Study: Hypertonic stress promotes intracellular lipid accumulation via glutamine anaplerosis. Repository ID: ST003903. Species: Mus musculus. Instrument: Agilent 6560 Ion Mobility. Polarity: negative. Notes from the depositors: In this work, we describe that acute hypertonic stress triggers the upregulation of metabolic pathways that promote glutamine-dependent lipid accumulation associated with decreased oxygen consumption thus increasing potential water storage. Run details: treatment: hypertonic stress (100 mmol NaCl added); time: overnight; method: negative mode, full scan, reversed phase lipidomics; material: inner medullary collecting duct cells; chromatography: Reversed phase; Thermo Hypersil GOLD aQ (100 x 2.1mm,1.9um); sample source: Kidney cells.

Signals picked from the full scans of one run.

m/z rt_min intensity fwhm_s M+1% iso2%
545.0225 15.75 1.3e4 52 - -
266.9879 15.75 1.0e4 8 - -
1037.0672 15.75 8.4e3 13 - -
325.0032 15.77 1.3e4 32 - -
1166.7675 15.77 1.3e4 21 - -
407.0110 15.77 1.2e4 57 - -
631.0276 15.77 1.2e4 52 - -
774.5593 15.77 9.5e3 7 - -
776.5472 15.77 9.3e3 13 - -
1192.7843 15.78 2.0e4 22 39 -
983.7323 15.78 1.8e4 8 - -
481.0138 15.78 1.4e4 49 - -
806.6226 15.78 1.3e4 23 - -
952.7363 15.78 1.1e4 8 - -
219.0040 15.78 1.0e4 28 - -
1035.0666 15.78 8.6e3 17 - -
761.7371 15.80 2.5e4 10 56 -
1009.7470 15.80 2.5e4 12 72 -
914.6677 15.80 1.3e4 13 - -
1057.0689 15.80 8.2e3 15 - -
896.6742 15.82 2.1e4 29 66 -
242.9914 15.82 1.5e4 13 - -
304.9978 15.82 1.4e4 29 - -
613.0298 15.82 1.2e4 50 - -
369.0337 15.82 1.0e4 12 - -
1039.0688 15.82 9.1e3 20 - -
919.8325 15.82 8.3e3 9 - -
763.7193 15.82 8.3e3 24 - -
1033.0624 15.82 8.1e3 22 - -
283.0047 15.83 1.3e4 21 - -
733.7246 15.83 1.1e4 8 - -
218.9880 15.83 9.6e3 33 - -
214.9958 15.83 9.0e3 20 - -
1049.0637 15.83 8.4e3 14 - -
1165.7640 15.85 2.0e4 25 - -
1035.7636 15.85 1.5e4 12 71 -
695.0343 15.85 1.3e4 41 - -
285.0008 15.85 1.3e4 56 - -
347.0081 15.85 1.2e4 32 - -
212.9973 15.85 8.8e3 14 - -
1051.0637 15.85 8.1e3 8 - -
1063.0633 15.85 7.9e3 21 - -
1012.7714 15.87 1.8e4 14 70 -
273.0098 15.87 1.3e4 45 - -
461.0191 15.87 1.2e4 59 - -
279.0023 15.87 1.0e4 47 - -
252.9906 15.87 8.8e3 24 - -
1025.0677 15.87 8.3e3 15 - -
817.7971 15.88 1.9e4 30 58 -
264.9910 15.88 1.3e4 20 - -
815.7849 15.88 1.3e4 19 - -
475.0190 15.88 1.2e4 63 - -
873.0538 15.88 1.1e4 98 - -
260.9970 15.88 1.0e4 12 - -
938.6834 15.90 1.7e4 22 66 -
847.0523 15.90 1.3e4 41 - -
1027.0676 15.90 9.1e3 22 - -
1047.0626 15.90 9.0e3 22 - -
1061.0613 15.90 8.3e3 8 - -
1043.0690 15.90 8.3e3 31 - -
1075.0617 15.90 7.7e3 10 - -
852.6154 15.92 1.6e4 6 - -
381.0019 15.92 1.5e4 48 - -
265.0088 15.92 9.5e3 11 - -
185.0279 15.92 9.4e3 5 - -
997.0659 15.92 8.9e3 21 - -
235.0004 15.92 8.9e3 8 - -
245.0020 15.93 1.3e4 48 - -
999.0655 15.93 9.5e3 28 - -
1041.0708 15.93 8.6e3 23 - -
1059.0668 15.93 8.5e3 10 - -
251.0045 15.93 8.2e3 17 - -
233.0042 15.93 8.0e3 15 - -
194.9896 15.95 2.3e4 445 - -
988.7692 15.95 2.0e4 12 55 -
369.0062 15.95 1.6e4 32 - -
315.0075 15.95 1.2e4 25 - -
903.8312 15.95 1.1e4 81 - -
1011.0664 15.95 9.3e3 37 - -
1031.0652 15.95 8.8e3 40 - -
285.2063 15.95 8.5e3 10 - -
859.8125 15.95 8.1e3 7 - -
1069.0705 15.95 7.8e3 10 - -
443.0160 15.97 1.2e4 64 - -
345.0012 15.97 1.2e4 8 - -
296.9995 15.97 1.2e4 24 - -
905.8396 15.97 9.3e3 21 - -
1015.0642 15.97 9.1e3 11 - -
1005.0640 15.97 8.6e3 33 - -
961.8720 15.97 8.4e3 12 - -
241.0078 15.98 1.4e4 57 - -
305.0065 15.98 1.2e4 14 - -
162.9828 15.98 1.1e4 135 - -
144.9919 16.00 1.9e4 495 - -
940.6866 16.02 2.3e4 15 59 -
854.6299 16.02 1.1e4 4 - -
982.6688 16.02 8.3e3 8 - -
760.6219 16.03 1.8e4 9 - -
829.7997 16.05 2.2e4 11 53 74
1687.3637 16.07 1.2e4 9 114 -
891.8315 16.07 1.0e4 20 - -
806.7662 16.07 9.2e3 6 - -
549.5255 16.07 9.1e3 13 - -
591.5719 16.07 8.7e3 20 - -
799.6691 16.08 2.2e4 20 56 -
956.6567 16.08 8.6e3 12 - -
848.8016 16.08 8.3e3 6 - -
876.6810 16.10 2.2e4 21 52 -
1030.7838 16.10 1.4e4 9 76 -
995.6652 16.10 1.3e4 21 57 -
745.7405 16.12 1.3e4 19 - -
1013.7732 16.12 1.3e4 10 - -
757.7434 16.12 1.2e4 7 - -
866.6637 16.13 1.3e4 18 57 -
577.5921 16.15 1.4e4 25 - -
848.8107 16.15 1.1e4 13 - -
1644.3406 16.15 1.0e4 4 - -
635.6251 16.15 8.5e3 8 - -
896.6409 16.17 1.2e4 6 - -
818.8011 16.18 9.2e3 8 - -
822.6496 16.22 1.7e4 26 - -
863.6533 16.22 1.2e4 20 - -
337.0053 16.22 1.1e4 5 - -
315.0031 16.22 9.7e3 8 - -
663.6300 16.22 8.7e3 25 - -
945.8793 16.22 8.3e3 37 - -
591.6067 16.23 1.5e4 25 - -
276.9923 16.23 1.2e4 7 - -
277.0089 16.23 9.9e3 7 - -
931.8687 16.23 9.1e3 35 - -
176.9983 16.25 1.3e4 144 - -
873.8247 16.25 1.1e4 20 - -
266.9879 16.25 1.1e4 17 - -
267.0060 16.25 1.0e4 17 - -
329.1604 16.25 8.7e3 20 - -
242.9876 16.27 1.3e4 6 - -
1007.7880 16.27 8.1e3 12 - -
773.7725 16.28 1.3e4 22 - -
680.6560 16.30 2.1e4 6 53 -
887.8408 16.30 1.5e4 37 70 -
1014.7874 16.32 1.8e4 14 71 -
285.2068 16.33 8.3e3 18 - -
803.7817 16.35 1.8e4 10 61 -
962.7582 16.35 1.6e4 6 - -
260.9993 16.37 1.0e4 27 - -
305.0204 16.40 1.2e4 14 - -
1016.8010 16.42 1.1e4 8 - -
232.9851 16.42 8.9e3 13 - -
775.7741 16.42 8.7e3 5 - -
273.0150 16.43 1.3e4 10 - -
645.0256 16.43 1.2e4 10 - -
1133.0659 16.43 9.0e3 21 - -
271.1906 16.43 7.8e3 5 - -
1121.0679 16.43 7.7e3 11 - -
327.0020 16.45 1.3e4 15 - -
1191.0755 16.45 8.0e3 21 - -
812.6533 16.47 1.3e4 5 - -
971.0598 16.47 1.1e4 439 - -
212.9978 16.47 1.0e4 22 - -
207.0050 16.47 8.4e3 12 - -
205.0062 16.47 8.3e3 11 - -
1083.0701 16.47 8.2e3 14 - -
1155.0742 16.47 8.2e3 10 - -
271.0023 16.48 1.1e4 17 - -
1177.0709 16.48 8.5e3 4 - -
875.8422 16.50 2.1e4 17 66 -
991.7932 16.50 1.2e4 20 - -
272.9966 16.50 1.2e4 10 - -
1163.0746 16.50 9.0e3 8 - -
1185.0768 16.50 8.2e3 10 - -
1006.7817 16.51 1.6e4 30 68 -
336.9999 16.51 1.4e4 19 - -
761.0443 16.53 1.4e4 448 - -
337.0275 16.53 1.2e4 19 - -
1037.7864 16.53 9.3e3 6 - -
1125.0763 16.53 8.7e3 12 - -
215.0926 16.53 7.9e3 9 - -
1203.0786 16.53 7.9e3 16 - -
242.9912 16.55 1.7e4 53 - -
1032.7988 16.55 1.5e4 7 69 -
266.9986 16.55 1.2e4 14 - -
871.8467 16.55 1.1e4 8 - -
260.9966 16.55 1.0e4 21 - -
259.1185 16.55 8.6e3 30 - -
199.0001 16.55 8.1e3 16 - -
265.0087 16.56 9.0e3 24 - -
1093.0672 16.56 8.9e3 19 - -
1244.9200 16.58 1.6e4 124 - -
813.0498 16.58 1.4e4 450 - -
243.0043 16.58 1.1e4 11 - -
1097.0756 16.58 8.8e3 8 - -
1039.7943 16.60 2.5e4 9 79 -
1194.9234 16.60 1.3e4 125 - -
889.0552 16.60 1.2e4 453 - -
1065.8110 16.60 1.1e4 6 - -
814.6687 16.60 9.5e3 4 - -
1189.0767 16.60 8.3e3 15 - -
939.0594 16.61 1.2e4 441 - -
1004.7695 16.61 1.1e4 5 - -
873.8520 16.61 1.1e4 10 - -
